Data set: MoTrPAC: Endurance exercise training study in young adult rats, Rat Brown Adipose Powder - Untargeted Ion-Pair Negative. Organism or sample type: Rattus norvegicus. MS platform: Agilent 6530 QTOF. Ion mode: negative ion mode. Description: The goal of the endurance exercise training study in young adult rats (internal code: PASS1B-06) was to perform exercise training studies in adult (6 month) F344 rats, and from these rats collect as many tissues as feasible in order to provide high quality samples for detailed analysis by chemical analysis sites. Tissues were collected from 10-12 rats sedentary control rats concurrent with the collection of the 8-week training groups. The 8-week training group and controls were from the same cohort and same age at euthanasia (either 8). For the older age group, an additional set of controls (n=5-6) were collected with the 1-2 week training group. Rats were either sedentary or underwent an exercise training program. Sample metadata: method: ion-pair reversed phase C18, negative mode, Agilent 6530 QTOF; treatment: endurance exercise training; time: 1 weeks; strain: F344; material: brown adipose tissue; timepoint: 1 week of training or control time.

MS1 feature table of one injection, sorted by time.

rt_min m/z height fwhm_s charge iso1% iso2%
16.43 444.316 4.1e3 6 1 44 -
16.43 443.247 3.9e3 7 1 44 -
16.43 769.322 2.5e3 7 1 49 -
16.43 793.305 2.4e3 5 - - -
16.45 1081.720 1.1e4 79 - - -
16.45 596.393 9.0e3 8 1 37 8
16.45 389.267 7.8e3 6 1 20 -
16.45 386.327 5.5e3 6 1 27 -
16.45 684.346 4.5e3 8 1 28 -
16.45 868.064 3.4e3 81 - - -
16.45 481.124 3.3e3 84 - - -
16.45 939.277 3.0e3 7 1 51 -
16.47 392.241 6.2e3 6 1 28 -
16.47 467.287 4.6e3 7 - - -
16.47 854.300 3.4e3 8 1 43 -
16.47 399.321 2.8e3 24 1 38 -
16.47 1024.254 2.6e3 7 1 33 -
16.50 1166.697 9.5e3 78 1 13 -
16.50 130.944 5.0e3 52 - - -
16.50 861.504 3.3e3 5 1 56 -
16.50 954.253 2.4e3 37 - - -
16.52 848.560 3.8e3 13 - - -
16.52 651.079 2.8e3 51 - - -
16.52 1124.208 2.6e3 21 - - -
16.52 382.130 2.5e3 27 - - -
16.53 357.279 4.2e3 8 1 25 -
16.53 417.323 2.4e3 7 - - -
16.55 354.226 5.5e3 5 1 21 -
16.55 351.251 5.3e3 6 - - -
16.55 352.250 2.9e3 4 - - -
16.60 445.368 4.7e3 6 1 32 -
16.60 772.513 4.5e3 13 1 37 -
16.60 953.041 3.3e3 80 - - -
16.60 1021.495 2.8e3 64 - - -
16.62 851.540 1.1e4 28 1 42 -
16.62 566.101 3.2e3 82 - - -
16.62 748.486 3.0e3 10 1 60 -
16.63 571.372 5.6e3 8 1 40 -
16.63 877.556 3.3e3 14 1 58 -
16.65 1122.996 3.1e3 69 - - -
16.67 572.312 3.4e3 10 1 37 -
16.73 821.564 2.6e3 14 - - -
16.80 848.540 3.7e3 12 - - -
16.80 415.324 2.7e3 6 - - -
16.82 544.281 6.1e3 75 - - -
16.82 511.346 2.4e3 6 - - -
16.83 333.280 9.4e3 6 1 21 -
16.83 1061.225 3.0e3 7 - - -
16.86 721.314 8.4e3 7 1 31 -
16.86 806.292 7.0e3 6 1 34 -
16.86 891.271 4.7e3 6 1 39 -
16.86 976.248 3.9e3 6 1 48 -
16.86 1146.203 3.4e3 5 1 27 -
16.90 369.301 2.5e3 8 - - -
16.93 613.384 9.7e3 8 - - -
16.93 610.410 4.2e3 7 1 40 -
16.93 484.277 3.3e3 10 1 38 -
16.95 640.371 1.3e4 6 1 39 11
16.95 577.375 9.4e3 7 1 41 -
16.95 662.354 2.8e3 6 1 56 -
16.98 729.647 6.5e3 13 - - -
16.98 729.595 2.9e3 5 - - -
17.03 359.296 3.9e3 7 - - -
17.05 463.289 5.4e3 8 1 43 -
17.05 1030.466 3.3e3 7 1 70 -
17.05 983.816 3.2e3 9 - - -
17.05 1115.442 2.9e3 6 1 50 -
17.06 985.832 1.2e4 8 1 68 22
17.06 671.521 1.1e4 6 1 44 -
17.06 465.176 9.0e3 8 1 23 42
17.06 945.488 8.3e3 6 1 47 -
17.06 453.220 7.7e3 8 1 21 -
17.06 674.497 6.4e3 7 1 39 -
17.06 613.560 6.0e3 8 1 44 -
17.06 895.771 4.4e3 5 1 70 -
17.06 532.248 3.7e3 8 - - -
17.06 1029.874 3.3e3 9 1 100 50
17.06 535.223 2.9e3 7 1 43 -
17.10 462.201 2.6e3 8 - - -
17.11 1011.858 4.2e3 14 1 67 -
17.15 593.552 6.1e3 5 1 50 -
17.15 615.534 5.7e3 5 1 38 -
17.15 572.312 3.8e3 7 1 40 -
17.15 564.345 3.0e3 6 1 52 -
17.15 1018.478 2.6e3 48 - - -
17.18 977.912 9.8e3 7 1 75 40
17.18 641.550 4.8e3 4 1 35 -
17.18 619.566 4.5e3 4 1 45 -
17.18 1190.447 4.2e3 40 - - -
17.18 476.261 3.7e3 6 - - -
17.18 473.285 3.4e3 6 - - -
17.20 668.402 6.0e3 6 1 43 17
17.20 751.545 3.1e3 53 - - -
17.21 605.407 4.2e3 6 - - -
17.21 383.317 2.8e3 6 - - -
17.23 780.557 3.4e3 22 1 52 -
17.23 841.573 2.4e3 35 - - -
17.28 409.311 8.9e3 7 1 34 -
17.30 945.489 1.2e4 7 1 54 20
17.30 1030.466 6.3e3 6 1 40 -
17.30 1115.443 3.7e3 6 1 73 -
17.30 863.577 3.0e3 27 - - -
17.31 446.331 5.6e3 6 1 41 -
17.31 352.245 2.8e3 54 - - -
17.33 684.396 6.0e3 7 1 39 23
17.33 621.400 5.0e3 6 1 48 25
17.35 706.378 2.5e3 5 - - -
17.36 477.306 3.8e3 7 1 37 -
17.38 472.347 9.4e3 6 1 33 -
17.43 744.604 2.5e3 14 - - -
17.45 763.581 1.0e4 50 - - -
17.46 879.571 6.2e3 8 - - -
